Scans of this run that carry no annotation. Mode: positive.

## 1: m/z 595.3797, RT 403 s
```
107.0911 → 0.059
171.1337 → 0.052
185.0870 → 0.073
199.1009 → 0.050
209.1496 → 0.063
226.9505 → 0.053
248.1413 → 0.116
314.1897 → 0.176
352.2309 → 0.413
397.1393 → 0.052
455.2469 → 0.053
469.2998 → 0.050
507.2162 → 0.049
509.2706 → 0.070
577.3804 → 0.050
587.2359 → 0.050
593.3452 → 0.063
595.3793 → 1.000
```

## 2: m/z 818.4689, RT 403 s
```
134.0978 → 0.237
217.1255 → 0.114
245.1177 → 0.482
246.1196 → 0.199
263.2016 → 0.106
291.1707 → 0.136
330.2088 → 0.210
352.2298 → 0.099
358.1994 → 0.529
359.1981 → 0.204
457.2689 → 0.110
528.2990 → 0.136
529.3148 → 0.093
689.3883 → 1.000
690.3947 → 0.338
691.3865 → 0.123
749.5210 → 0.095
815.5025 → 0.114
```

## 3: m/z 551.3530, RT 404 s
```
97.0755 → 0.054
105.0709 → 0.058
109.0754 → 0.058
112.8682 → 0.056
119.0857 → 0.057
121.1011 → 0.049
131.0258 → 0.057
199.0897 → 0.077
231.0981 → 0.053
296.1210 → 0.055
305.2077 → 0.055
336.6928 → 0.064
352.2252 → 0.069
466.2462 → 0.050
527.9860 → 0.057
548.4311 → 0.054
549.3090 → 0.075
551.3547 → 1.000
```

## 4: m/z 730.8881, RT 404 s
```
692.8973 → 0.319
693.4016 → 0.307
693.9036 → 0.162
699.9032 → 0.661
700.4037 → 1.000
700.9008 → 0.279
701.4069 → 0.230
704.8906 → 0.144
707.8849 → 0.648
708.3868 → 0.325
708.8920 → 0.155
709.3925 → 0.220
709.8828 → 0.197
710.8975 → 0.641
711.3956 → 0.367
727.4520 → 0.257
728.4688 → 0.240
730.8923 → 0.199
```

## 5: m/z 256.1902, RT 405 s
```
107.0993 → 0.916
123.0848 → 0.896
181.1655 → 1.000
185.8433 → 0.979
195.1357 → 0.958
221.1827 → 0.854
225.0714 → 0.791
254.0718 → 0.750
```

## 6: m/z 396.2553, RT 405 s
```
131.0903 → 0.052
195.1024 → 0.040
237.0543 → 0.041
242.0818 → 0.046
271.1536 → 0.063
281.1694 → 0.042
282.1581 → 0.043
296.1666 → 0.051
304.2073 → 0.079
332.2065 → 0.111
333.2068 → 0.066
348.1888 → 0.057
350.2129 → 1.000
351.2143 → 0.238
352.2160 → 0.056
353.2169 → 0.046
357.7049 → 0.054
396.2581 → 0.161
```

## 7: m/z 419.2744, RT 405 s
```
119.0923 → 0.071
131.0850 → 0.083
155.0639 → 0.067
159.1326 → 0.064
171.0737 → 0.063
197.0701 → 0.066
203.1004 → 0.067
206.0896 → 0.068
286.1978 → 0.063
300.0660 → 0.066
317.2260 → 0.066
348.7090 → 0.103
360.7151 → 0.062
366.2172 → 0.062
413.2646 → 0.063
416.2398 → 0.062
417.1987 → 0.085
419.2739 → 1.000
```

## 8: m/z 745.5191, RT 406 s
```
114.1360 → 0.038
145.1022 → 0.030
185.0978 → 0.030
193.1611 → 0.038
284.1668 → 0.067
361.1903 → 0.028
409.1679 → 0.030
461.2587 → 0.034
523.2812 → 0.029
691.4132 → 0.035
700.4133 → 0.033
726.8312 → 0.029
727.4979 → 0.061
736.5219 → 0.029
742.4539 → 0.032
743.4138 → 0.031
743.5002 → 0.236
745.5190 → 1.000
```

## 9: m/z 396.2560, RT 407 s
```
112.0208 → 0.114
113.0459 → 0.070
140.0577 → 0.071
197.1343 → 0.094
223.1436 → 0.077
271.1525 → 0.127
278.1550 → 0.109
284.1307 → 0.067
332.2036 → 0.146
333.2117 → 0.157
349.9141 → 0.067
350.2155 → 1.000
351.2165 → 0.223
352.2169 → 0.104
353.2206 → 0.076
353.2605 → 0.073
376.3029 → 0.088
396.2575 → 0.265
```

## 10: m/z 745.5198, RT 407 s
```
219.1655 → 0.020
313.2680 → 0.030
330.1775 → 0.024
334.1969 → 0.023
444.7801 → 0.019
484.2317 → 0.020
487.7902 → 0.023
549.2375 → 0.023
699.4224 → 0.020
699.5435 → 0.023
700.4107 → 0.040
700.9066 → 0.029
720.3741 → 0.021
727.5112 → 0.027
731.4853 → 0.022
732.1044 → 0.024
743.5039 → 0.179
745.5215 → 1.000
```

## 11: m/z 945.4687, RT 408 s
```
258.1039 → 0.069
320.9055 → 0.060
375.1646 → 0.063
500.2118 → 0.065
513.3576 → 0.061
601.3027 → 0.094
634.3505 → 0.059
700.4109 → 0.127
710.9126 → 0.063
776.9634 → 0.059
780.8351 → 0.061
784.3901 → 0.211
785.3685 → 0.061
785.4053 → 0.162
814.2777 → 0.061
818.0362 → 0.066
860.2252 → 0.066
945.4711 → 1.000
```

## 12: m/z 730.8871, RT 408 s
```
256.1984 → 0.136
519.7721 → 0.126
693.4020 → 0.329
693.8922 → 0.136
696.8864 → 0.114
699.9006 → 1.000
700.4064 → 0.688
700.9047 → 0.374
704.3866 → 0.172
707.8869 → 0.446
708.3904 → 0.395
708.8817 → 0.377
709.3892 → 0.154
710.8915 → 0.561
711.3990 → 0.353
711.9009 → 0.341
727.4601 → 0.182
728.4599 → 0.152
```

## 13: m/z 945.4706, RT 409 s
```
167.0573 → 0.049
209.1236 → 0.087
235.1305 → 0.045
453.3080 → 0.047
461.8272 → 0.054
464.3113 → 0.047
597.3738 → 0.045
603.2501 → 0.048
692.8790 → 0.045
697.4003 → 0.043
745.5386 → 0.049
749.2917 → 0.043
784.3939 → 0.137
785.3897 → 0.086
792.8888 → 0.049
869.0037 → 0.048
899.4948 → 0.062
945.4711 → 1.000
```

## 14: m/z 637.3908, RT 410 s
```
256.1932 → 0.046
284.1003 → 0.042
323.0519 → 0.041
332.1986 → 0.044
333.2009 → 0.046
361.1993 → 0.165
362.1982 → 0.059
417.2586 → 0.049
515.3708 → 0.177
516.3768 → 0.081
533.3871 → 0.077
534.3940 → 0.063
575.3904 → 0.285
576.3956 → 0.147
593.3991 → 0.131
594.3980 → 0.057
634.3223 → 0.040
637.3940 → 1.000
```

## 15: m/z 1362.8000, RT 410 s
```
253.1302 → 0.039
256.1953 → 0.070
271.1707 → 0.037
378.2202 → 0.037
410.3119 → 0.036
423.1881 → 0.041
424.1258 → 0.036
424.2816 → 0.038
637.3779 → 0.042
652.4388 → 0.041
659.4325 → 0.037
747.5275 → 0.041
819.4028 → 0.037
883.2783 → 0.039
1117.5972 → 0.037
1131.2856 → 0.038
1336.5674 → 0.050
1362.8022 → 1.000
```

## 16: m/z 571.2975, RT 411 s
```
105.0677 → 0.099
213.0272 → 0.071
226.1475 → 0.071
316.1541 → 0.087
320.1963 → 0.069
370.2348 → 0.073
384.2124 → 0.071
387.7221 → 0.067
468.1619 → 0.068
495.2473 → 0.067
523.7136 → 0.080
552.8630 → 0.069
563.9107 → 0.068
568.2894 → 0.185
568.3589 → 0.081
568.7943 → 0.257
569.3025 → 0.092
571.2966 → 1.000
```

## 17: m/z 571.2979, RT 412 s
```
131.0462 → 0.082
149.1409 → 0.055
159.0823 → 0.054
188.2058 → 0.057
210.1524 → 0.054
316.1509 → 0.073
329.2234 → 0.063
348.1849 → 0.055
348.6556 → 0.055
365.1779 → 0.056
411.2177 → 0.109
494.7687 → 0.086
528.4689 → 0.055
558.3251 → 0.073
568.2887 → 0.146
568.7952 → 0.205
569.2946 → 0.089
571.2990 → 1.000
```

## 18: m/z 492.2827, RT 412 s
```
219.1802 → 0.098
283.1384 → 0.074
296.1361 → 0.072
310.1167 → 0.102
310.1558 → 0.074
312.1530 → 0.071
316.0111 → 0.074
316.1491 → 0.088
324.1224 → 0.076
352.2284 → 0.124
356.1592 → 0.071
401.1633 → 0.083
450.2482 → 0.080
470.7581 → 0.085
473.2661 → 0.079
477.5612 → 0.088
478.2404 → 0.085
492.2857 → 1.000
```

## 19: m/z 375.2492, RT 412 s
```
109.0962 → 0.050
201.1647 → 0.062
208.1346 → 0.055
214.0365 → 0.057
215.1795 → 0.050
263.1292 → 0.055
280.9156 → 0.050
301.1563 → 0.108
316.1987 → 0.051
325.3347 → 0.051
328.2419 → 0.081
351.0728 → 0.055
355.2487 → 0.051
372.3288 → 0.071
373.1899 → 0.101
373.2773 → 0.065
373.3567 → 0.052
375.2486 → 1.000
```

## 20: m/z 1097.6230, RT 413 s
```
119.0814 → 0.084
131.0474 → 0.141
231.0992 → 0.266
288.9281 → 0.101
316.1525 → 1.000
317.1573 → 0.134
326.2025 → 0.126
536.3450 → 0.140
562.2877 → 0.086
563.2968 → 0.131
697.3763 → 0.089
700.4387 → 0.092
707.9121 → 0.097
772.4205 → 0.361
773.4092 → 0.148
774.4420 → 0.111
968.5464 → 0.217
969.5425 → 0.124
```

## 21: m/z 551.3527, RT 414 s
```
125.0133 → 0.107
131.0475 → 0.264
134.0987 → 0.109
169.1361 → 0.103
197.1286 → 0.163
231.0998 → 0.229
236.1602 → 0.126
244.1329 → 0.099
250.9311 → 0.097
256.2112 → 0.101
316.1549 → 0.371
316.2058 → 0.109
317.1535 → 0.165
352.2374 → 0.101
432.2393 → 0.105
438.2227 → 0.101
526.9984 → 0.175
551.3568 → 1.000
```

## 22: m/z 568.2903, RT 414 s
```
117.9568 → 0.327
168.1034 → 0.509
187.1261 → 0.291
196.1323 → 0.394
301.1667 → 0.315
316.1593 → 0.358
323.6639 → 0.345
332.2422 → 0.291
367.1774 → 0.345
367.2918 → 0.309
373.1742 → 0.297
379.7895 → 0.297
430.7922 → 0.285
445.7461 → 0.303
494.7205 → 0.358
526.2219 → 0.327
566.3174 → 0.285
568.2852 → 1.000
```

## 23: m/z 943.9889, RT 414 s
```
171.1405 → 0.269
291.1721 → 0.257
406.2101 → 0.304
493.2563 → 0.316
494.2670 → 0.363
582.8933 → 0.257
597.3400 → 0.327
679.5062 → 0.269
687.4622 → 0.281
729.4467 → 0.298
745.5305 → 0.310
768.9014 → 0.275
784.3888 → 0.263
785.3721 → 0.433
880.7369 → 0.263
919.4044 → 0.322
929.4438 → 0.269
943.9915 → 1.000
```

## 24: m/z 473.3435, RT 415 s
```
164.1248 → 0.125
178.1084 → 0.130
196.9024 → 0.125
252.1528 → 0.121
276.2332 → 0.150
352.2231 → 0.178
377.2068 → 0.116
387.2342 → 0.114
394.2451 → 0.118
433.0466 → 0.123
434.2786 → 0.185
435.2858 → 0.166
436.2791 → 0.116
437.2832 → 0.159
453.3018 → 0.260
454.2896 → 0.166
455.2918 → 0.185
473.3453 → 1.000
```

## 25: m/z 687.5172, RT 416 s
```
134.0971 → 0.119
139.1110 → 0.058
140.1168 → 0.068
171.1369 → 0.144
256.1903 → 1.000
257.1928 → 0.073
451.7677 → 0.058
617.3647 → 0.304
617.8663 → 0.245
618.3640 → 0.121
624.3740 → 0.393
624.8762 → 0.250
625.3777 → 0.166
667.4897 → 0.105
668.5091 → 0.065
669.5165 → 0.108
685.4128 → 0.063
685.4969 → 0.058
```

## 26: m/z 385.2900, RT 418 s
```
180.1728 → 0.077
201.1280 → 0.106
206.8215 → 0.086
217.1048 → 0.106
239.1240 → 0.077
244.1017 → 0.079
264.1794 → 0.094
301.1562 → 0.067
303.2703 → 0.070
335.2345 → 0.076
336.7047 → 0.079
346.7267 → 0.099
350.1931 → 0.077
360.2232 → 0.070
364.1857 → 0.085
372.7359 → 0.072
383.2415 → 0.068
385.2910 → 1.000
```

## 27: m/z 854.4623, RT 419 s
```
129.0714 → 0.096
235.1305 → 0.176
244.1609 → 0.119
256.1909 → 0.153
288.9077 → 0.105
293.1238 → 0.125
329.1692 → 0.107
364.1527 → 0.109
385.1761 → 0.109
392.2912 → 0.100
408.1940 → 0.123
454.3129 → 0.117
497.3136 → 0.109
503.7792 → 0.096
572.3551 → 0.105
640.0629 → 0.096
697.4761 → 0.103
854.4620 → 1.000
```

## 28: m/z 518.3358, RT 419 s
```
97.0636 → 0.070
203.1417 → 0.113
219.1736 → 1.000
220.1736 → 0.149
241.1411 → 0.067
282.1623 → 0.151
284.1656 → 0.119
333.1861 → 0.077
353.2466 → 0.071
372.3172 → 0.106
390.3287 → 0.101
391.2551 → 0.067
437.2607 → 0.074
453.1619 → 0.081
478.7244 → 0.072
515.3347 → 0.096
516.7860 → 0.071
518.3386 → 0.249
```

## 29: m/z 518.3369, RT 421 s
```
127.0736 → 0.061
198.0883 → 0.070
201.1563 → 0.064
203.1452 → 0.064
219.1749 → 1.000
220.1768 → 0.102
241.1470 → 0.068
242.1498 → 0.062
282.1588 → 0.177
284.1559 → 0.074
285.1663 → 0.064
317.8962 → 0.062
420.1779 → 0.065
446.6836 → 0.072
460.9721 → 0.068
497.3358 → 0.066
507.5013 → 0.065
518.3371 → 0.432
```

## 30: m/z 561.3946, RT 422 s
```
63.8978 → 0.107
131.0484 → 0.130
210.1668 → 0.093
231.1014 → 0.329
232.0991 → 0.142
254.1192 → 0.099
316.1550 → 0.718
317.1550 → 0.089
348.2007 → 0.107
394.1818 → 0.091
399.7693 → 0.118
407.3019 → 0.093
424.2530 → 0.095
450.7860 → 0.130
524.4017 → 0.201
528.9969 → 0.116
537.1306 → 0.103
561.3950 → 1.000
```

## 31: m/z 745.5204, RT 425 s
```
157.1077 → 0.032
256.1948 → 0.041
270.3061 → 0.043
352.2213 → 0.050
394.8775 → 0.031
424.2495 → 0.049
583.2897 → 0.034
652.3015 → 0.032
675.0203 → 0.031
681.9073 → 0.031
718.9062 → 0.032
725.4902 → 0.040
727.5085 → 0.058
731.4851 → 0.033
741.4769 → 0.043
742.4182 → 0.031
743.5044 → 0.731
745.5203 → 1.000
```

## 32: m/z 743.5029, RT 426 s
```
109.1024 → 0.074
133.1026 → 0.040
140.0475 → 0.041
226.9519 → 0.048
253.1343 → 0.063
256.1853 → 0.069
352.2356 → 0.057
487.2761 → 0.040
656.4258 → 0.056
706.9176 → 0.073
707.4457 → 0.040
717.9071 → 0.050
718.4205 → 0.102
737.8999 → 0.043
740.4922 → 0.062
741.4739 → 0.133
741.9717 → 0.045
743.5059 → 1.000
```

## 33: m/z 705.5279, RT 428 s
```
141.0715 → 0.559
171.1153 → 0.648
278.0838 → 0.550
352.2294 → 0.775
376.7622 → 0.532
537.8364 → 0.559
580.3729 → 0.505
650.4905 → 0.541
651.5017 → 0.648
667.4788 → 0.514
669.5114 → 0.982
670.5099 → 0.757
685.5012 → 0.847
686.4244 → 0.648
686.4980 → 0.541
687.5070 → 1.000
702.4785 → 0.532
703.8973 → 0.955
```

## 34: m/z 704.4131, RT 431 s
```
99.0939 → 0.333
226.9540 → 0.327
335.2237 → 0.333
352.2299 → 0.451
448.0981 → 0.370
477.3579 → 0.327
614.4514 → 0.383
631.4622 → 0.407
649.4816 → 0.383
667.4902 → 0.376
669.5110 → 0.741
685.4996 → 1.000
686.4916 → 0.574
687.5089 → 0.691
688.5228 → 0.420
700.3910 → 0.389
700.9008 → 0.710
701.4102 → 0.611
```

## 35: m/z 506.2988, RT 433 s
```
145.0949 → 0.014
175.1404 → 0.014
236.1387 → 0.014
260.1608 → 0.016
296.1365 → 0.058
297.1409 → 0.019
298.1431 → 0.031
324.1327 → 0.044
326.1286 → 0.021
352.2311 → 0.020
381.7469 → 0.014
383.6937 → 0.016
403.7426 → 0.015
436.3235 → 0.038
488.2896 → 0.016
492.3371 → 0.016
497.3623 → 0.014
506.3011 → 1.000
```

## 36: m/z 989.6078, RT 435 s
```
296.1400 → 0.074
324.1326 → 0.051
506.3001 → 1.000
507.3041 → 0.328
508.2989 → 0.324
509.3008 → 0.104
```

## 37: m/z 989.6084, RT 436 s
```
296.1383 → 0.055
506.3016 → 1.000
507.3033 → 0.282
508.2990 → 0.337
509.3007 → 0.105
```

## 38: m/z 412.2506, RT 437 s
```
95.0835 → 0.072
111.1178 → 0.073
146.1060 → 0.070
244.1156 → 0.076
253.0637 → 0.076
253.1349 → 0.073
263.1194 → 0.075
328.1805 → 0.067
344.2075 → 0.082
352.2336 → 0.113
352.2783 → 0.082
357.1778 → 0.076
392.2307 → 0.083
394.2399 → 1.000
395.2426 → 0.345
396.2416 → 0.165
410.3105 → 0.082
412.2487 → 0.524
```

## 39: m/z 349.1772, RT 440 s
```
95.0912 → 0.081
112.0280 → 0.075
115.0522 → 0.073
161.9594 → 0.095
171.1153 → 0.076
208.0742 → 0.076
234.1060 → 0.076
263.1484 → 0.073
292.1134 → 0.090
293.0905 → 0.073
302.8856 → 0.100
311.6810 → 0.092
316.1666 → 0.075
317.1973 → 0.097
331.2451 → 0.080
332.2004 → 0.143
342.0837 → 0.083
349.1771 → 1.000
```

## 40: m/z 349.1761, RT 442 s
```
95.0893 → 0.111
125.0958 → 0.081
130.0387 → 0.107
146.1012 → 0.088
153.0922 → 0.102
171.1205 → 0.083
215.1092 → 0.137
271.3213 → 0.090
276.8504 → 0.084
307.7370 → 0.086
314.2443 → 0.090
329.1727 → 0.090
330.1773 → 0.091
332.2021 → 0.086
340.8001 → 0.100
347.0380 → 0.098
347.2233 → 0.084
349.1766 → 1.000
```

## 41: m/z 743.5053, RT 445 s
```
91.0610 → 0.021
95.0796 → 0.020
177.1293 → 0.020
189.1669 → 0.020
299.1491 → 0.020
313.2676 → 0.022
352.2256 → 0.022
371.2845 → 0.021
424.2525 → 0.025
452.2742 → 0.023
458.2862 → 0.028
681.8888 → 0.020
706.9128 → 0.027
725.4880 → 0.021
726.4902 → 0.027
740.3798 → 0.020
741.4836 → 0.080
743.5064 → 1.000
```

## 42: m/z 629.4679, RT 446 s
```
115.0586 → 0.069
121.0966 → 0.075
241.1982 → 0.068
260.2325 → 0.083
334.2257 → 0.072
352.2307 → 0.083
360.2385 → 0.070
370.2321 → 0.094
413.3772 → 0.084
550.3224 → 0.064
593.4437 → 0.066
611.4622 → 0.069
626.4194 → 0.062
626.7460 → 0.075
627.3648 → 0.572
627.4641 → 0.069
627.8549 → 0.071
629.4700 → 1.000
```

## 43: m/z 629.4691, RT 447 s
```
131.0552 → 0.048
134.0981 → 0.040
147.1152 → 0.048
196.0150 → 0.043
227.1446 → 0.067
243.2137 → 0.048
249.1495 → 0.042
260.2356 → 0.079
334.2164 → 0.049
352.2309 → 0.054
353.2289 → 0.043
424.8964 → 0.045
497.3078 → 0.042
573.3597 → 0.048
611.4540 → 0.056
627.2419 → 0.049
627.3647 → 0.405
629.4685 → 1.000
```

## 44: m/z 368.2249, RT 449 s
```
158.0632 → 0.023
175.1513 → 0.028
199.1494 → 0.023
227.1465 → 0.025
254.1586 → 0.065
272.1627 → 0.032
293.2812 → 0.019
306.2303 → 0.020
309.2807 → 0.021
330.1977 → 0.022
340.2289 → 0.021
347.6647 → 0.020
348.2007 → 0.019
350.2119 → 0.172
351.2139 → 0.042
366.2004 → 0.026
366.2633 → 0.034
368.2254 → 1.000
```

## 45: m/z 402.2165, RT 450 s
```
105.9139 → 0.016
196.1153 → 0.018
209.1349 → 0.027
219.1387 → 0.022
244.1296 → 0.019
268.2678 → 0.018
278.1035 → 0.017
280.9120 → 0.019
288.9210 → 0.016
350.2227 → 0.020
350.7145 → 0.017
364.3412 → 0.019
381.0702 → 0.019
382.2133 → 0.016
396.1755 → 0.020
399.2557 → 0.025
400.2147 → 0.019
402.2163 → 1.000
```

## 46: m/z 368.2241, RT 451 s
```
106.0861 → 0.092
154.9348 → 0.076
168.0826 → 0.066
227.1380 → 0.123
254.1597 → 0.082
256.1472 → 0.082
301.2009 → 0.089
301.9336 → 0.073
305.6768 → 0.069
319.1996 → 0.068
323.1840 → 0.066
327.1462 → 0.065
350.2104 → 0.285
351.2590 → 0.087
351.2888 → 0.074
353.3211 → 0.066
359.7928 → 0.077
368.2246 → 1.000
```

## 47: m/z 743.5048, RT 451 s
```
165.1006 → 0.042
228.1481 → 0.042
244.1544 → 0.042
264.1339 → 0.051
324.1006 → 0.044
352.2314 → 0.194
384.2238 → 0.044
402.2160 → 0.056
411.2353 → 0.043
436.2578 → 0.054
554.8486 → 0.048
677.3953 → 0.042
689.5085 → 0.042
725.4854 → 0.042
740.4947 → 0.068
741.3929 → 0.044
741.4843 → 0.079
743.5046 → 1.000
```

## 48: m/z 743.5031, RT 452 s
```
169.1008 → 0.053
177.1267 → 0.056
189.1231 → 0.044
243.1942 → 0.056
276.1223 → 0.053
319.2530 → 0.046
352.2295 → 0.083
386.2587 → 0.045
402.2121 → 0.066
407.2653 → 0.051
424.2505 → 0.046
515.4879 → 0.046
523.8499 → 0.047
543.3708 → 0.046
723.4109 → 0.061
725.4872 → 0.051
741.4852 → 0.141
743.5063 → 1.000
```

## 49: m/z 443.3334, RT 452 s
```
120.0933 → 0.035
125.0978 → 0.039
142.0898 → 0.032
155.0240 → 0.035
189.0503 → 0.034
262.1355 → 0.034
298.9805 → 0.032
313.2722 → 0.032
319.8899 → 0.034
322.7154 → 0.048
342.1867 → 0.033
345.2457 → 0.034
397.1785 → 0.034
422.7166 → 0.032
427.3507 → 0.038
438.2847 → 0.034
441.2816 → 0.039
443.3340 → 1.000
```

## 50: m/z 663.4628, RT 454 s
```
121.1032 → 0.106
140.1039 → 0.126
142.0999 → 0.111
195.1077 → 0.100
228.2053 → 0.111
244.2105 → 0.106
262.1162 → 0.102
309.1176 → 0.115
313.1550 → 0.098
316.2728 → 0.100
319.2175 → 0.104
344.1261 → 0.104
371.2354 → 0.115
407.2413 → 0.111
417.2388 → 0.150
480.3960 → 0.100
501.7350 → 0.135
663.4628 → 1.000
```

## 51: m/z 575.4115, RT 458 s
```
109.0296 → 0.105
133.1025 → 0.085
174.9456 → 0.091
220.9320 → 0.099
263.1226 → 0.095
298.2480 → 0.087
305.0753 → 0.112
350.2788 → 0.093
368.8343 → 0.095
387.1635 → 0.087
397.4008 → 0.087
412.1402 → 0.105
425.3579 → 0.112
471.2892 → 0.103
541.3270 → 0.095
571.8503 → 0.087
573.3864 → 0.124
575.4092 → 1.000
```

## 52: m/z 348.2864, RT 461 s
```
107.0868 → 0.086
160.1331 → 0.072
172.0720 → 0.078
212.1680 → 0.113
227.1871 → 0.080
261.1856 → 0.094
262.9222 → 0.080
279.1733 → 0.088
280.1252 → 0.088
295.6754 → 0.080
330.1012 → 0.082
348.2861 → 1.000
```

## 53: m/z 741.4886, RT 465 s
```
141.0667 → 0.086
159.1248 → 0.111
209.0773 → 0.089
257.1995 → 0.118
326.2289 → 0.088
354.2195 → 0.097
359.2404 → 0.104
369.2968 → 0.088
380.1538 → 0.088
424.2482 → 0.138
521.7337 → 0.088
707.3661 → 0.086
725.5912 → 0.086
737.3801 → 0.091
738.4061 → 0.095
738.5079 → 0.095
739.4609 → 0.109
741.4886 → 1.000
```

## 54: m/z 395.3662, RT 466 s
```
95.0835 → 0.090
133.1001 → 0.135
145.1014 → 0.190
147.1152 → 0.107
157.1101 → 0.052
159.1174 → 0.091
171.1186 → 0.071
199.1479 → 0.125
227.1781 → 0.054
231.0780 → 0.055
269.2402 → 0.060
275.2792 → 0.073
277.2858 → 0.073
287.2665 → 0.063
289.2813 → 0.055
346.1671 → 0.053
393.2679 → 0.057
395.3662 → 1.000
```

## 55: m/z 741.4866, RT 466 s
```
128.0761 → 0.103
142.1016 → 0.105
171.0814 → 0.103
200.1777 → 0.119
223.1493 → 0.108
235.1212 → 0.103
289.1714 → 0.103
351.2068 → 0.103
352.2349 → 0.286
424.2498 → 0.233
447.8155 → 0.119
461.3307 → 0.103
490.2412 → 0.103
490.2765 → 0.116
631.4857 → 0.116
737.4855 → 0.141
739.4654 → 0.132
741.4865 → 1.000
```

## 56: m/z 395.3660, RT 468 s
```
97.0981 → 0.096
109.1010 → 0.093
133.1007 → 0.143
145.0997 → 0.184
146.1022 → 0.088
159.1160 → 0.254
173.1336 → 0.083
193.1940 → 0.122
227.1740 → 0.070
240.1127 → 0.071
241.1955 → 0.095
255.2056 → 0.117
261.2596 → 0.099
275.2694 → 0.087
368.6658 → 0.072
376.2559 → 0.090
377.3075 → 0.077
395.3673 → 1.000
```

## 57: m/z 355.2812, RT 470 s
```
101.0450 → 0.060
147.0916 → 0.058
177.1611 → 0.063
189.0968 → 0.064
241.1193 → 0.072
257.0655 → 0.060
261.1599 → 0.064
275.1371 → 0.058
293.1006 → 0.064
297.1833 → 0.060
313.0810 → 0.073
314.2936 → 0.060
331.2971 → 0.134
333.1745 → 0.058
352.2347 → 0.091
353.2278 → 0.093
353.2715 → 0.080
355.2817 → 1.000
```

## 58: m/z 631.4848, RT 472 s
```
96.9930 → 0.054
223.1256 → 0.042
226.9492 → 0.060
262.2503 → 0.238
319.2532 → 0.043
334.2222 → 0.057
414.2967 → 0.050
488.3845 → 0.086
490.3973 → 0.049
521.7659 → 0.048
609.4055 → 0.043
628.3693 → 0.139
628.4504 → 0.068
629.2524 → 0.045
629.3309 → 0.057
629.3884 → 0.097
629.4664 → 0.049
631.4868 → 1.000
```

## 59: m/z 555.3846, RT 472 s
```
133.9880 → 0.101
156.1089 → 0.119
159.0898 → 0.091
167.1216 → 0.103
240.1315 → 0.105
256.1634 → 0.105
352.2202 → 0.087
379.7816 → 0.091
384.2280 → 0.105
396.7108 → 0.089
397.2660 → 0.099
404.8431 → 0.089
432.7151 → 0.117
516.6864 → 0.093
525.2861 → 0.095
536.5125 → 0.093
553.3339 → 0.162
555.3849 → 1.000
```

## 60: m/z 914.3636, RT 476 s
```
149.0946 → 0.066
164.0787 → 0.070
363.0613 → 0.159
415.3259 → 0.078
473.3378 → 0.066
486.1390 → 0.274
487.1408 → 0.180
512.1987 → 0.088
569.3016 → 0.073
771.2999 → 0.076
772.3055 → 0.159
782.9323 → 0.085
869.3783 → 0.082
883.9991 → 0.069
910.4628 → 0.086
911.5544 → 0.068
912.3616 → 0.076
914.3632 → 1.000
```

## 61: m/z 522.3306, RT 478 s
```
111.0841 → 0.021
135.9348 → 0.020
223.1313 → 0.021
254.0909 → 0.128
255.0968 → 0.031
256.0895 → 0.026
260.1924 → 0.020
313.1513 → 0.022
350.2785 → 0.022
373.3890 → 0.020
379.7153 → 0.020
403.0186 → 0.022
477.3183 → 0.022
480.3234 → 0.022
489.3029 → 0.021
519.8328 → 0.027
520.3300 → 0.030
522.3306 → 1.000
```

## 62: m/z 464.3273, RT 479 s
```
159.0771 → 0.982
176.1453 → 0.836
202.1254 → 0.673
221.1586 → 1.000
240.2423 → 0.818
241.2027 → 0.709
271.0032 → 0.836
283.0309 → 0.691
285.0065 → 0.691
289.2560 → 0.873
298.0760 → 0.691
347.7018 → 0.927
397.3013 → 0.873
425.8158 → 0.982
444.2550 → 0.873
444.3766 → 0.727
445.7287 → 0.746
462.3614 → 0.945
```

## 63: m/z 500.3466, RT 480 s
```
123.0784 → 0.375
140.1054 → 0.161
152.1079 → 0.141
232.1050 → 0.253
236.1644 → 0.243
272.1404 → 1.000
273.1429 → 0.199
274.1366 → 0.504
288.2703 → 0.145
289.2555 → 0.223
290.2571 → 0.187
307.2653 → 0.167
428.3428 → 0.122
464.3248 → 0.502
465.3349 → 0.147
466.3272 → 0.299
467.3149 → 0.151
482.3397 → 0.127
```

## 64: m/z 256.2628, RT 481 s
```
101.0009 → 0.022
101.9010 → 0.021
102.0891 → 0.026
116.1135 → 0.019
127.1452 → 0.019
145.1027 → 0.021
154.8109 → 0.023
171.1256 → 0.021
177.0234 → 0.026
177.1266 → 0.022
189.0502 → 0.022
189.1652 → 0.021
193.0198 → 0.019
195.1354 → 0.020
205.0419 → 0.022
205.1189 → 0.023
213.1229 → 0.020
256.2628 → 1.000
```

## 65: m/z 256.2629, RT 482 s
```
76.0398 → 0.042
105.0676 → 0.049
109.0565 → 0.040
121.0769 → 0.051
145.0996 → 0.034
156.1834 → 0.036
158.1496 → 0.042
160.9755 → 0.039
172.1713 → 0.040
186.1904 → 0.038
188.9773 → 0.038
200.0060 → 0.035
207.1736 → 0.034
214.2110 → 0.038
220.1830 → 0.038
229.9283 → 0.045
240.2701 → 0.062
256.2625 → 1.000
```

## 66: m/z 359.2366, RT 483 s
```
158.9868 → 0.039
160.1217 → 0.043
160.1609 → 0.052
200.8936 → 0.041
226.9517 → 0.050
228.1840 → 0.152
264.1792 → 0.044
267.2713 → 0.043
296.2510 → 0.113
300.1931 → 0.050
302.3142 → 0.041
311.6914 → 0.051
316.6976 → 0.039
325.1836 → 0.042
336.2445 → 0.045
351.7217 → 0.046
357.2377 → 0.043
359.2385 → 1.000
```

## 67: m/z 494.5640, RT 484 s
```
95.0854 → 0.060
109.0649 → 0.079
142.9356 → 0.058
175.1508 → 0.061
226.9472 → 0.081
249.9481 → 0.060
273.1701 → 0.065
288.9177 → 0.058
310.1928 → 0.060
356.9105 → 0.074
370.6826 → 0.066
396.2825 → 0.066
397.2419 → 0.079
462.2589 → 0.065
473.7681 → 0.065
491.3038 → 0.107
491.3372 → 0.063
494.5640 → 1.000
```

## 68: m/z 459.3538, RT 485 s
```
123.0780 → 0.064
135.1192 → 0.074
140.1509 → 0.058
231.1068 → 0.061
271.2371 → 0.061
278.7877 → 0.062
352.2343 → 0.176
361.0623 → 0.061
400.2465 → 0.078
405.6601 → 0.065
419.2372 → 0.062
420.2117 → 0.065
421.1997 → 0.060
430.0897 → 0.061
442.3943 → 0.065
445.3254 → 0.066
457.3556 → 0.079
459.3542 → 1.000
```

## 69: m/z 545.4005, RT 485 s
```
97.0655 → 0.092
127.0577 → 0.094
182.0288 → 0.098
189.1460 → 0.088
272.8248 → 0.106
288.1434 → 0.116
317.6971 → 0.100
387.2533 → 0.096
392.3341 → 0.090
399.8922 → 0.088
451.1024 → 0.088
480.9824 → 0.092
492.1909 → 0.088
501.2355 → 0.088
501.2712 → 0.114
531.2005 → 0.090
535.8438 → 0.092
545.4010 → 1.000
```

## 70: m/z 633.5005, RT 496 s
```
158.9683 → 0.055
172.9979 → 0.050
173.1391 → 0.053
226.9545 → 0.059
227.1505 → 0.065
252.2629 → 0.111
264.2685 → 0.467
265.2720 → 0.092
282.2790 → 0.110
334.2203 → 0.065
352.2275 → 0.063
410.7393 → 0.051
430.9125 → 0.060
460.3654 → 0.050
631.3019 → 0.063
631.4183 → 0.199
631.4932 → 0.063
633.5006 → 1.000
```

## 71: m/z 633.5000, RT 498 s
```
226.9491 → 0.051
252.2642 → 0.057
264.2700 → 0.279
265.2715 → 0.086
288.0658 → 0.046
316.0795 → 0.077
334.2152 → 0.058
339.7207 → 0.045
352.2212 → 0.043
362.9253 → 0.040
444.2132 → 0.042
490.4085 → 0.062
509.8907 → 0.044
586.4830 → 0.073
598.4749 → 0.054
615.4908 → 0.062
631.4167 → 0.082
633.5016 → 1.000
```

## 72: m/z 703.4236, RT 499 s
```
185.0949 → 0.063
226.9539 → 0.089
241.1317 → 0.069
324.1999 → 1.000
325.2022 → 0.223
332.2346 → 0.067
352.2268 → 0.101
362.9195 → 0.089
370.2383 → 0.069
444.2845 → 0.066
498.9079 → 0.095
545.7396 → 0.069
572.3444 → 0.087
666.8793 → 0.074
699.4902 → 0.063
700.4272 → 0.079
701.4745 → 0.102
703.4230 → 0.475
```

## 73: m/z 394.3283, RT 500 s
```
101.0449 → 0.089
149.0192 → 0.072
184.0753 → 0.075
194.0248 → 0.082
200.0143 → 0.089
215.1820 → 0.077
224.1582 → 0.070
256.2108 → 0.070
263.2062 → 0.073
295.2511 → 0.096
319.1070 → 0.094
335.2050 → 0.077
352.1957 → 0.089
364.2384 → 0.073
378.1151 → 0.092
382.7542 → 0.082
392.2748 → 0.073
394.3286 → 1.000
```

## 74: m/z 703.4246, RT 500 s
```
95.0853 → 0.095
109.0648 → 0.091
165.1281 → 0.086
191.0724 → 0.088
226.9511 → 0.123
275.1542 → 0.089
284.1133 → 0.116
324.1992 → 1.000
325.1976 → 0.248
326.1971 → 0.175
338.0423 → 0.159
346.2484 → 0.096
392.2196 → 0.107
430.9071 → 0.091
435.7256 → 0.095
506.7849 → 0.088
632.2107 → 0.088
703.4285 → 0.366
```

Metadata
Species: Cyanobacteria
MS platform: maXis
Preparation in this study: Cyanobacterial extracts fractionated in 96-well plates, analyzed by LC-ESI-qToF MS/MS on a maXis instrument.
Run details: method: LC-ESI-qToF MS/MS, maXis
Data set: Cyanobacteria
MassIVE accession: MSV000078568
